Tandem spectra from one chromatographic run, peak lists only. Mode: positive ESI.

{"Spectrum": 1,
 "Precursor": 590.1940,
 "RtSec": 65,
 "peakList": {"105.0598": 4, "115.0258": 3, "126.0802": 9, "128.0451": 9, "135.0402": 3, "141.0136": 5, "168.0903": 3, "172.0337": 7, "172.0713": 75, "173.0754": 10, "185.0490": 6, "211.1110": 3, "229.1155": 3, "320.0358": 5, "348.1039": 100, "349.1002": 11, "386.1351": 3, "420.1866": 3}}

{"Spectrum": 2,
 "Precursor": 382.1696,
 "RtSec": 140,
 "peakList": {"123.0546": 9, "136.0416": 6, "136.0628": 22, "137.0686": 6, "148.0569": 12, "162.0766": 46, "163.0816": 6, "166.0792": 6, "178.0480": 13, "188.0576": 64, "192.0533": 48, "202.1057": 9, "206.0465": 16, "206.0632": 21, "220.1159": 11, "234.0617": 17, "252.0731": 100, "253.0755": 13}}

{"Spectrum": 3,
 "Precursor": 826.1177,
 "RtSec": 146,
 "peakList": {"116.0667": 3, "138.0536": 4, "145.0517": 4, "146.0599": 3, "163.0681": 4, "168.0645": 4, "188.0685": 39, "190.0747": 3, "204.0916": 10, "205.0964": 17, "215.1477": 3, "245.1332": 3, "255.0510": 3, "529.2122": 3, "549.1844": 3, "622.0295": 100, "623.0358": 12, "823.2393": 3}}

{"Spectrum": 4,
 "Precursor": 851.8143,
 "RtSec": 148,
 "peakList": {"121.0321": 8, "167.0331": 8, "168.0641": 10, "188.0729": 6, "197.0454": 11, "204.0879": 75, "215.0525": 6, "229.1523": 23, "231.1771": 6, "274.0925": 100, "275.0979": 10, "292.1008": 59, "293.1044": 6, "366.1409": 69, "367.1419": 11, "528.1808": 10, "657.2396": 7, "658.2399": 7}}

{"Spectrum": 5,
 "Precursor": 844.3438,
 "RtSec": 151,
 "peakList": {"127.0425": 8, "145.0483": 8, "163.0607": 58, "168.0651": 13, "173.0937": 29, "204.0867": 100, "205.0891": 23, "274.1399": 10, "295.1017": 6, "325.1154": 17, "366.1408": 35, "367.1459": 8, "454.2089": 6, "528.1924": 13, "532.2794": 9, "704.3486": 45, "705.3434": 11, "706.3526": 7}}

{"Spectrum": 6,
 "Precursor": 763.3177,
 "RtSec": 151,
 "peakList": {"127.0384": 6, "145.0491": 6, "163.0597": 25, "168.0643": 12, "173.0924": 26, "186.0774": 8, "204.0863": 100, "205.0853": 9, "274.1386": 8, "295.1022": 10, "324.1383": 9, "329.1840": 6, "366.1410": 23, "368.1274": 7, "501.2639": 9, "532.2601": 9, "704.3445": 28, "705.3472": 13}}

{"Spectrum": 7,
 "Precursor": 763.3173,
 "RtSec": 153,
 "peakList": {"163.0590": 31, "173.0907": 30, "186.0756": 10, "204.0857": 100, "205.0902": 14, "274.1374": 7, "324.1355": 37, "325.1389": 7, "366.1404": 29, "367.1454": 9, "368.1276": 25, "454.2151": 10, "501.2686": 13, "528.1873": 12, "532.2592": 16, "704.3442": 38, "705.3510": 14, "706.3462": 10}}

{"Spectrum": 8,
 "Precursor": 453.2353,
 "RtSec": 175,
 "peakList": {"106.0679": 24, "177.0996": 30, "179.1135": 33, "184.0752": 17, "238.1556": 29, "282.1424": 18, "304.1974": 51, "306.1789": 32, "322.2193": 18, "323.2377": 13, "348.1891": 100, "365.2114": 14, "366.1997": 37, "367.2022": 17, "367.2299": 19, "409.2487": 15, "411.2274": 38, "453.2375": 80}}

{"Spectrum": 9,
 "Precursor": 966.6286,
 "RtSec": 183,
 "peakList": {"100.0777": 5, "118.0858": 5, "144.1014": 37, "145.1008": 5, "160.0436": 5, "174.0586": 7, "192.0438": 6, "204.0850": 4, "277.0945": 2, "305.0939": 2, "333.0843": 4, "350.1163": 100, "351.1237": 6, "367.2666": 2, "486.2175": 3, "621.9371": 3, "622.0284": 68, "622.9871": 3}}

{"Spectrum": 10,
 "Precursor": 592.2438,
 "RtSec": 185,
 "peakList": {"106.0654": 100, "107.0688": 7, "114.0368": 7, "114.0560": 28, "160.0428": 33, "174.0554": 50, "182.0890": 5, "182.1167": 55, "192.0465": 69, "193.0492": 5, "210.1140": 15, "211.0713": 11, "211.1167": 5, "228.1237": 46, "229.1272": 10, "245.1503": 20, "333.0920": 8, "350.1191": 33}}

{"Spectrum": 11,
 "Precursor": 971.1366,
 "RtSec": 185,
 "peakList": {"106.0652": 17, "160.0427": 14, "174.0557": 16, "175.0559": 2, "191.0839": 3, "192.0482": 15, "312.1053": 3, "333.0905": 5, "334.0978": 2, "350.1168": 77, "351.1182": 16, "352.1173": 7, "471.1372": 6, "622.0303": 100, "623.0336": 11}}

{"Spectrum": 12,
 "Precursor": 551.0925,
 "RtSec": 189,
 "peakList": {"106.0660": 100, "146.0609": 13, "160.0437": 63, "173.0697": 16, "174.0557": 13, "191.0807": 54, "201.0660": 39, "207.0654": 17, "238.0528": 21, "249.0687": 44, "249.1015": 12, "259.0722": 38, "267.0797": 18, "277.0640": 25, "278.0474": 22, "295.0773": 30, "312.1007": 34, "333.0888": 76}}

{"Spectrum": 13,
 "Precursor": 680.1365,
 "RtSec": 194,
 "peakList": {"106.0658": 63, "148.0596": 20, "160.0437": 31, "162.0530": 21, "188.0338": 38, "190.0461": 22, "191.0810": 68, "214.1237": 17, "251.0695": 91, "294.0887": 81, "304.0742": 24, "308.0922": 26, "333.0902": 87, "406.1082": 24, "423.1218": 18, "441.1451": 100, "442.1425": 35, "600.1844": 22}}

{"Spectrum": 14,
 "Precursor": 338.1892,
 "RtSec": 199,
 "peakList": {"122.0712": 2, "132.0825": 2, "133.0677": 3, "144.1060": 2, "145.0278": 10, "146.0613": 3, "147.0448": 6, "173.1316": 2, "175.0397": 31, "176.0363": 3, "177.0564": 19, "178.0579": 2, "182.0991": 2, "207.0647": 100, "208.0665": 12, "225.1254": 3, "313.1253": 3, "320.1627": 4}}

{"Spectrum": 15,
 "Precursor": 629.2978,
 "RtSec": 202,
 "peakList": {"116.0716": 9, "120.0825": 7, "177.0520": 8, "181.0526": 6, "181.0988": 7, "186.0727": 8, "206.0801": 7, "213.1233": 100, "215.1402": 10, "220.0954": 7, "223.1673": 8, "232.1031": 6, "329.1630": 7, "411.1648": 12, "417.2212": 8, "468.2569": 7, "495.1968": 7, "627.3209": 10}}

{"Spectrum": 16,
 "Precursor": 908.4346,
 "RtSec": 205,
 "peakList": {"116.0721": 5, "246.1431": 20, "286.1011": 5, "340.1840": 4, "385.1749": 5, "389.1827": 18, "403.1806": 5, "407.1906": 4, "482.2286": 4, "488.2466": 4, "489.2332": 8, "506.2617": 100, "507.2642": 29, "508.2703": 10, "549.1550": 3, "565.1617": 5, "663.3016": 4, "908.4370": 21}}

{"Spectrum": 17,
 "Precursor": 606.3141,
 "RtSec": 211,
 "peakList": {"116.0692": 13, "136.0751": 22, "169.1360": 8, "187.1469": 14, "215.1404": 100, "216.1420": 14, "218.1003": 9, "236.1058": 8, "244.1304": 19, "265.1207": 32, "266.1223": 7, "293.1115": 36, "294.1146": 7, "295.1677": 15, "323.1548": 7, "331.1830": 9, "341.1697": 17, "524.2590": 8}}

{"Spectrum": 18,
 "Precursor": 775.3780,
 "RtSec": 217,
 "peakList": {"160.0398": 68, "186.1242": 80, "187.1238": 13, "191.0805": 10, "192.0646": 11, "214.1195": 100, "243.1209": 16, "263.1337": 14, "327.2042": 36, "328.1992": 16, "350.1152": 75, "351.1223": 30, "420.1967": 16, "441.2209": 10, "456.2445": 39, "513.2672": 11, "586.2932": 14, "753.3470": 9}}

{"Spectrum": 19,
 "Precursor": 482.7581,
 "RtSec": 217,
 "peakList": {"177.0551": 100, "178.0567": 9, "187.1030": 9, "187.1440": 85, "215.1335": 21, "220.0963": 42, "226.1174": 12, "229.1543": 8, "234.1130": 15, "237.1204": 7, "276.1557": 12, "291.1715": 12, "305.1812": 13, "308.1981": 65, "309.2025": 19, "322.2122": 56, "323.2125": 9, "373.1952": 7}}

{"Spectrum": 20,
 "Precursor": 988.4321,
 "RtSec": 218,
 "peakList": {"160.0411": 12, "263.1374": 33, "323.1619": 13, "350.1166": 15, "377.1920": 17, "426.2003": 10, "470.2263": 14, "471.2307": 9, "477.2699": 10, "555.2761": 29, "585.2892": 51, "586.2917": 19, "621.3132": 89, "622.3139": 36, "623.3203": 12, "639.3214": 100, "640.3270": 46, "641.3242": 13}}

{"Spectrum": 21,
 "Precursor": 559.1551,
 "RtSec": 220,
 "peakList": {"110.0617": 5, "116.0727": 6, "136.0757": 5, "147.0714": 6, "151.0390": 5, "162.0549": 100, "163.0586": 11, "174.0548": 7, "177.0553": 7, "178.0604": 5, "190.0512": 22, "199.0650": 5, "208.0582": 13, "229.1524": 5, "251.1421": 7, "269.1494": 9, "279.1335": 5, "287.1627": 6}}

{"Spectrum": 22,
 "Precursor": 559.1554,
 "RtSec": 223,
 "peakList": {"109.0287": 3, "162.0556": 100, "163.0566": 11, "173.1305": 3, "177.0526": 4, "190.0498": 31, "191.0553": 3, "201.1247": 3, "208.0602": 17, "215.1366": 2, "262.0718": 2}}

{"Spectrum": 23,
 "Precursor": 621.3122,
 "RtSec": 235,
 "peakList": {"116.0727": 12, "177.0546": 11, "218.1032": 23, "263.1350": 20, "313.1719": 16, "330.1433": 11, "331.1840": 17, "331.9534": 15, "341.1698": 12, "393.9686": 24, "413.9778": 12, "415.9722": 14, "455.9887": 16, "475.9951": 21, "477.9886": 43, "540.0046": 100, "541.0098": 19, "558.0168": 31}}

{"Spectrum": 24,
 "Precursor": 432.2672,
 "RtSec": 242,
 "peakList": {"133.1088": 9, "136.0756": 100, "147.1112": 15, "175.1168": 11, "187.1118": 19, "199.1737": 14, "207.0662": 20, "213.1565": 13, "215.1030": 35, "249.1594": 38, "260.1980": 16, "267.1749": 10, "279.0938": 22, "280.1025": 11, "328.1899": 17, "333.1759": 12, "378.1710": 26, "430.2254": 36}}

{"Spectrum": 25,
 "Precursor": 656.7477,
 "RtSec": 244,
 "peakList": {"106.0648": 14, "191.0871": 30, "208.0632": 20, "324.1387": 53, "334.1186": 14, "337.2526": 39, "341.1814": 14, "342.1850": 16, "462.2667": 100, "463.2693": 32, "480.2776": 32, "484.2713": 14, "502.2789": 25, "514.2117": 32, "524.1957": 23, "569.3290": 19, "599.3361": 26, "653.3605": 23}}

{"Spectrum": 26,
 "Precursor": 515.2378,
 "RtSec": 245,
 "peakList": {"145.0295": 24, "146.0316": 7, "146.0583": 7, "156.0785": 6, "162.0551": 17, "177.0540": 100, "178.0573": 10, "201.1013": 5, "204.1033": 7, "205.0842": 5, "208.0595": 6, "222.1604": 5, "248.1286": 5, "271.0597": 30, "304.1554": 10, "321.1847": 8, "322.1602": 6, "339.1950": 9}}

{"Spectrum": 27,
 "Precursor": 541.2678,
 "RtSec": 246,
 "peakList": {"116.0682": 13, "125.0960": 12, "131.0491": 11, "138.0554": 16, "144.1030": 40, "162.0541": 12, "166.0513": 43, "167.0605": 9, "173.1275": 9, "177.0518": 15, "211.1520": 10, "218.1128": 13, "251.1381": 100, "252.1464": 25, "273.1179": 15, "279.1301": 13, "286.1266": 10, "541.2649": 18}}

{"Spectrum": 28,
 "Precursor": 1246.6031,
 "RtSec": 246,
 "peakList": {"177.0532": 9, "207.0637": 10, "291.2681": 3, "316.0742": 5, "334.1049": 4, "352.0919": 6, "462.2617": 3, "499.2995": 5, "519.2761": 4, "567.3215": 5, "597.3346": 7, "633.3551": 19, "651.3584": 100, "652.3650": 29, "653.3682": 13, "673.2433": 4, "738.4659": 3, "987.2194": 3}}

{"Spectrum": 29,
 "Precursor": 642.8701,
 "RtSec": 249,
 "peakList": {"177.0569": 51, "184.1089": 29, "195.0755": 35, "212.1051": 100, "213.1094": 22, "215.1377": 36, "263.1403": 32, "295.1402": 84, "313.1518": 42, "381.2172": 31, "385.1295": 21, "390.2169": 33, "408.2261": 61, "409.2100": 29, "417.1584": 22, "426.2393": 21, "486.2993": 28, "589.3036": 32}}

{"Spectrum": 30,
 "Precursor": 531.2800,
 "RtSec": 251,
 "peakList": {"110.0694": 16, "117.0353": 11, "120.0822": 17, "126.0201": 25, "130.0724": 12, "145.0290": 29, "177.0541": 100, "178.0541": 20, "199.1417": 11, "207.1165": 12, "227.1417": 12, "241.1519": 12, "269.1451": 18, "333.2243": 11, "335.2283": 11, "337.2615": 12, "409.2339": 13, "451.3148": 11}}

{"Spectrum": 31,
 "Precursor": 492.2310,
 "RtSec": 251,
 "peakList": {"103.0527": 10, "116.0719": 31, "120.0815": 100, "121.0843": 19, "122.0282": 17, "134.0470": 11, "142.0203": 9, "143.0819": 9, "145.1051": 15, "146.0637": 10, "163.0397": 9, "184.0728": 21, "199.1069": 12, "202.1053": 10, "205.0945": 12, "206.0742": 12, "209.1341": 32, "233.1624": 16}}

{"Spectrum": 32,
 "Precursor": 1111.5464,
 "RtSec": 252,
 "peakList": {"174.0555": 10, "207.0636": 19, "229.1581": 7, "337.2521": 9, "462.2252": 10, "462.2702": 58, "463.2695": 35, "480.2776": 68, "481.2822": 37, "482.2728": 8, "498.2897": 100, "499.2939": 27, "500.2864": 10, "516.2967": 25, "596.2556": 11, "1031.5801": 20, "1032.5901": 8, "1033.5953": 9}}

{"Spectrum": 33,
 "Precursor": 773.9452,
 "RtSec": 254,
 "peakList": {"126.0232": 4, "207.0631": 3, "208.0605": 2, "337.2504": 2, "355.2670": 3, "356.2642": 2, "462.2648": 19, "463.2726": 8, "480.1683": 2, "480.2777": 100, "481.2797": 37, "482.2783": 11, "483.2796": 3, "498.2874": 31, "499.2913": 9, "500.2988": 2, "516.2957": 9, "517.3032": 4}}

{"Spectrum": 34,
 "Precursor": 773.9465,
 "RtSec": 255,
 "peakList": {"126.0197": 5, "190.0524": 3, "208.0565": 6, "337.2594": 7, "355.2639": 8, "359.1896": 3, "433.2238": 3, "450.2682": 4, "462.2646": 30, "463.2664": 7, "465.2740": 3, "480.2765": 100, "481.2771": 40, "482.2776": 12, "498.2888": 37, "499.2867": 12, "516.3018": 6, "517.3111": 4}}

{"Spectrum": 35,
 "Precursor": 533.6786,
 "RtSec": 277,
 "peakList": {"106.0662": 38, "160.0434": 100, "161.0423": 9, "174.0579": 28, "191.0847": 25, "201.0655": 16, "208.1076": 11, "259.0732": 15, "279.1171": 10, "296.1389": 10, "324.1359": 31, "333.0893": 65, "337.2559": 10, "357.2038": 32, "381.1599": 12, "462.2691": 21, "463.2619": 9, "514.2165": 17}}

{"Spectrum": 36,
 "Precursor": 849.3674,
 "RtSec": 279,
 "peakList": {"147.0442": 35, "177.0557": 100, "178.0584": 14, "207.0676": 19, "208.0727": 8, "248.1262": 9, "308.2239": 15, "323.0882": 30, "326.2334": 25, "411.1937": 21, "413.2781": 29, "414.2707": 11, "439.1866": 75, "440.1875": 23, "585.2233": 41, "586.2270": 21, "615.2367": 26, "616.2425": 14}}

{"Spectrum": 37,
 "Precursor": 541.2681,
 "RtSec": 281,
 "peakList": {"116.0690": 19, "120.0816": 28, "166.0478": 30, "188.1096": 14, "205.0880": 12, "205.1321": 17, "233.1294": 100, "234.1284": 26, "239.1132": 26, "251.1774": 12, "260.1378": 25, "261.1216": 16, "267.1131": 45, "277.2160": 15, "352.1995": 13, "362.1789": 16, "408.2011": 18, "505.2406": 24}}

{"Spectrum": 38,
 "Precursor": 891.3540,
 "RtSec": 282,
 "peakList": {"167.0692": 11, "177.0550": 100, "207.0636": 16, "235.1085": 9, "291.1345": 64, "292.1367": 13, "381.1327": 9, "382.1393": 10, "387.1480": 16, "403.1350": 10, "413.1264": 18, "415.1406": 22, "439.1858": 15, "440.1908": 13, "441.1977": 11, "565.2097": 17, "579.1948": 20, "580.1799": 9}}

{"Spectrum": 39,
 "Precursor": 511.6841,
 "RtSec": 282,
 "peakList": {"106.0661": 15, "114.0368": 17, "120.0804": 12, "147.1187": 16, "160.0422": 100, "161.0443": 13, "174.0572": 19, "177.0597": 12, "184.0759": 18, "191.0884": 14, "201.0652": 18, "271.2025": 12, "299.1971": 16, "317.2121": 22, "324.1364": 20, "333.0935": 31, "381.1555": 19, "397.3081": 12}}

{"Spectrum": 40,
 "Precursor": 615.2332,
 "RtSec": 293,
 "peakList": {"86.0976": 6, "116.0731": 7, "145.0271": 31, "165.0968": 7, "177.0547": 100, "178.0603": 19, "181.0585": 7, "217.0808": 23, "228.1345": 6, "245.0780": 20, "246.1120": 31, "247.1223": 6, "248.1277": 6, "298.1119": 8, "316.1137": 13, "359.1962": 11, "422.1673": 6, "439.1925": 20}}

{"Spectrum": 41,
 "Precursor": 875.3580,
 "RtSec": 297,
 "peakList": {"145.0268": 7, "167.0728": 6, "177.0546": 83, "227.1069": 14, "265.1541": 61, "291.1352": 100, "292.1388": 12, "325.1049": 43, "351.0877": 33, "413.2073": 10, "439.1864": 33, "464.2820": 25, "465.2865": 8, "589.2538": 9, "593.1959": 8, "615.2267": 18, "703.3352": 21, "857.3552": 9}}

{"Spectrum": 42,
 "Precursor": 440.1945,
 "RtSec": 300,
 "peakList": {"117.0322": 3, "145.0280": 31, "146.0316": 4, "149.0593": 4, "175.0415": 3, "177.0544": 100, "178.0604": 12, "179.0608": 4, "265.1520": 5, "307.0975": 3, "308.0670": 4, "325.1039": 6, "326.1118": 3, "337.2399": 7, "338.2432": 3, "351.0831": 7, "440.1898": 8}}

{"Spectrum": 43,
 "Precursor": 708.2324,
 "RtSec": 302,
 "peakList": {"106.0673": 18, "133.0307": 10, "160.0425": 100, "177.0483": 18, "191.0844": 23, "208.0594": 22, "293.2051": 13, "324.1373": 25, "333.0866": 46, "337.2505": 9, "462.2690": 22, "463.2697": 30, "514.2074": 18, "571.2153": 9, "669.3179": 13, "688.3310": 10, "699.2150": 10, "705.3359": 12}}

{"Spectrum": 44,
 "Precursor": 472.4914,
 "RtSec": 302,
 "peakList": {"106.0665": 19, "114.0373": 20, "130.0503": 12, "148.0629": 8, "160.0432": 100, "161.0477": 8, "165.0928": 7, "171.1193": 10, "173.0710": 8, "174.0578": 12, "201.0689": 9, "202.1262": 7, "241.0634": 8, "259.0771": 11, "277.2165": 14, "279.1116": 11, "299.1961": 7, "333.0892": 18}}

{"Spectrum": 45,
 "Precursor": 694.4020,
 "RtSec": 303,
 "peakList": {"177.0520": 3, "183.0804": 3, "213.1215": 3, "215.1387": 100, "216.1395": 11, "248.1323": 3, "263.1403": 6, "276.1368": 2, "284.1559": 3, "302.1698": 34, "303.1753": 6, "359.1585": 3, "382.1487": 3, "389.2247": 5, "434.2812": 3, "520.2648": 4, "568.1956": 3, "692.3575": 3}}

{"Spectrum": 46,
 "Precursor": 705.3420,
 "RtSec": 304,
 "peakList": {"126.0210": 12, "160.0436": 24, "162.0535": 19, "190.0477": 24, "208.0587": 24, "209.1320": 9, "215.1361": 31, "216.1429": 15, "227.1448": 10, "227.1776": 12, "241.1957": 10, "263.1401": 13, "302.1701": 9, "337.2509": 39, "338.2568": 15, "462.2651": 100, "463.2686": 19, "464.2706": 17}}

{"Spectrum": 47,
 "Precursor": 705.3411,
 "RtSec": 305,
 "peakList": {"106.0656": 8, "120.0821": 9, "126.0237": 8, "160.0409": 12, "162.0555": 18, "185.1366": 7, "187.1462": 7, "190.0506": 11, "208.0603": 35, "215.1408": 11, "227.1479": 12, "228.0461": 12, "263.1369": 10, "319.2386": 8, "337.2517": 45, "462.2670": 100, "463.2700": 24, "530.2498": 15}}

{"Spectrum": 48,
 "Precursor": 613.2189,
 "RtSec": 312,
 "peakList": {"97.0650": 6, "145.0280": 20, "146.0335": 4, "147.1109": 4, "149.0597": 7, "177.0546": 100, "178.0603": 15, "246.1124": 9, "257.1367": 4, "273.2141": 5, "341.1892": 8, "354.2590": 4, "369.1788": 4, "378.0970": 5, "387.2069": 4, "398.3119": 6, "416.3267": 5, "437.1686": 22}}

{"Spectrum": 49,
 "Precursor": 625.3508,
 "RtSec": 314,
 "peakList": {"263.1382": 3, "289.9414": 5, "393.2812": 5, "393.9663": 3, "413.9755": 4, "429.2997": 3, "447.3200": 4, "455.9858": 4, "475.9945": 4, "477.9929": 6, "540.0023": 14, "558.0259": 5, "621.9247": 5, "622.0264": 100, "623.0297": 40, "623.2891": 4, "623.3382": 9, "625.3500": 5}}

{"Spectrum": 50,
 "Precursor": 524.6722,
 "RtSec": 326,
 "peakList": {"106.0640": 17, "114.0392": 15, "122.0274": 5, "160.0432": 100, "161.0475": 8, "163.0853": 5, "191.0801": 8, "201.0685": 6, "208.1080": 14, "217.0640": 6, "248.1041": 6, "259.0707": 16, "296.1407": 5, "333.0906": 43, "334.0976": 13, "350.1183": 7, "399.2732": 4, "522.3303": 4}}

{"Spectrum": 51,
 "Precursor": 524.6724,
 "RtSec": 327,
 "peakList": {"106.0651": 25, "114.0374": 12, "116.0673": 5, "160.0421": 100, "161.0480": 5, "173.0679": 4, "191.0861": 5, "201.0643": 7, "208.1078": 19, "213.1125": 4, "217.0604": 4, "259.0729": 7, "287.0815": 4, "333.0896": 30, "334.0951": 12, "335.0857": 4, "350.1187": 4, "398.1724": 4}}

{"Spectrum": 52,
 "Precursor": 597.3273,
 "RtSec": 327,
 "peakList": {"121.1046": 4, "197.0805": 4, "210.0899": 58, "211.0973": 7, "228.1015": 8, "230.1128": 4, "232.1646": 5, "238.0858": 100, "239.0923": 13, "240.0941": 4, "256.0951": 24, "257.0967": 4, "295.1814": 5, "323.1730": 39, "324.1589": 6, "325.1844": 4, "351.1720": 14, "369.1792": 4}}

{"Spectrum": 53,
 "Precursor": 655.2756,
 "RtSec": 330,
 "peakList": {"112.9971": 6, "133.1040": 7, "165.0927": 47, "183.1401": 7, "208.0616": 8, "215.1401": 9, "226.1089": 7, "291.0816": 7, "304.1614": 7, "313.1133": 7, "315.2303": 9, "461.2672": 11, "477.1669": 7, "479.2852": 15, "596.2806": 7, "652.4034": 7, "653.4206": 9, "655.2786": 100}}

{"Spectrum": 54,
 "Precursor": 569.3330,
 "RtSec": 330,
 "peakList": {"116.0717": 13, "120.0852": 7, "141.0199": 6, "161.1291": 6, "181.0500": 6, "200.1065": 100, "201.1258": 10, "217.1183": 9, "221.0840": 6, "229.1530": 7, "237.1843": 6, "268.1692": 13, "313.1901": 49, "314.1944": 12, "341.1889": 20, "342.1973": 11, "373.2396": 6, "455.2812": 8}}

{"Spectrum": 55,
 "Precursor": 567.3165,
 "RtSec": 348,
 "peakList": {"86.0973": 5, "116.0677": 6, "145.1021": 2, "151.0768": 6, "163.1122": 3, "170.1004": 3, "191.1048": 3, "198.0917": 55, "199.0969": 6, "205.1221": 3, "226.0865": 100, "227.0879": 18, "228.0949": 3, "283.1760": 3, "311.1709": 5, "312.1745": 3, "321.1622": 4, "339.1762": 5}}

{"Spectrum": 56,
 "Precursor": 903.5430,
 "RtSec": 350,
 "peakList": {"145.0493": 5, "177.0568": 11, "183.1508": 6, "233.1538": 7, "242.1484": 6, "297.2438": 7, "308.1201": 7, "334.1428": 9, "381.3260": 6, "413.2308": 7, "417.3434": 19, "575.3580": 9, "589.3027": 100, "590.3063": 26, "591.2983": 11, "593.3771": 5, "596.2853": 5, "752.4196": 6}}

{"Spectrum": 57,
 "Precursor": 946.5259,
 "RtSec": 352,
 "peakList": {"229.1576": 50, "263.1366": 100, "264.1406": 24, "287.1756": 39, "315.1679": 40, "412.2231": 33, "428.2575": 26, "462.2392": 67, "463.2421": 30, "525.3196": 32, "541.3392": 27, "569.3310": 51, "577.3085": 83, "578.2967": 24, "603.3204": 29, "716.4033": 55, "717.4175": 31, "831.4817": 33}}

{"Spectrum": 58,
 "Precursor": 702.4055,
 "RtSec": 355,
 "peakList": {"116.0712": 3, "227.1760": 2, "229.1544": 8, "287.1760": 13, "288.1796": 2, "315.1750": 3, "333.1252": 2, "333.1819": 100, "334.1819": 18, "335.1909": 4, "361.1778": 3, "402.2361": 3, "446.2630": 3, "474.2575": 9, "475.2656": 3, "587.3406": 3}}

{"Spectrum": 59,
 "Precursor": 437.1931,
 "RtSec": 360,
 "peakList": {"91.0540": 7, "100.0453": 6, "107.0860": 5, "110.0483": 6, "120.0758": 6, "145.1046": 6, "148.0741": 5, "151.0722": 8, "169.0483": 7, "177.0731": 7, "187.0410": 5, "201.1649": 6, "217.0131": 6, "251.0778": 6, "268.2227": 5, "303.1263": 10, "304.1120": 6, "437.1940": 100}}

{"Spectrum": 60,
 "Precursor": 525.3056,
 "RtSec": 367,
 "peakList": {"116.0687": 6, "137.0427": 7, "147.0406": 8, "159.1156": 7, "163.1441": 6, "165.0940": 12, "169.0946": 6, "174.1424": 6, "175.1272": 6, "184.0757": 100, "185.0820": 21, "186.0750": 9, "201.1671": 6, "211.1454": 6, "269.1630": 43, "270.1672": 14, "297.1647": 8, "300.1954": 6}}

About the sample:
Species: Mus musculus
MS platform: maXis
Preparation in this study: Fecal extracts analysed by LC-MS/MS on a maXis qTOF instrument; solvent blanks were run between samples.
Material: feces
Time: week 1
Treatment: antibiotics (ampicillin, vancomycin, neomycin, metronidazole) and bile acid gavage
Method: maXis qTOF, LC-MS/MS
Study: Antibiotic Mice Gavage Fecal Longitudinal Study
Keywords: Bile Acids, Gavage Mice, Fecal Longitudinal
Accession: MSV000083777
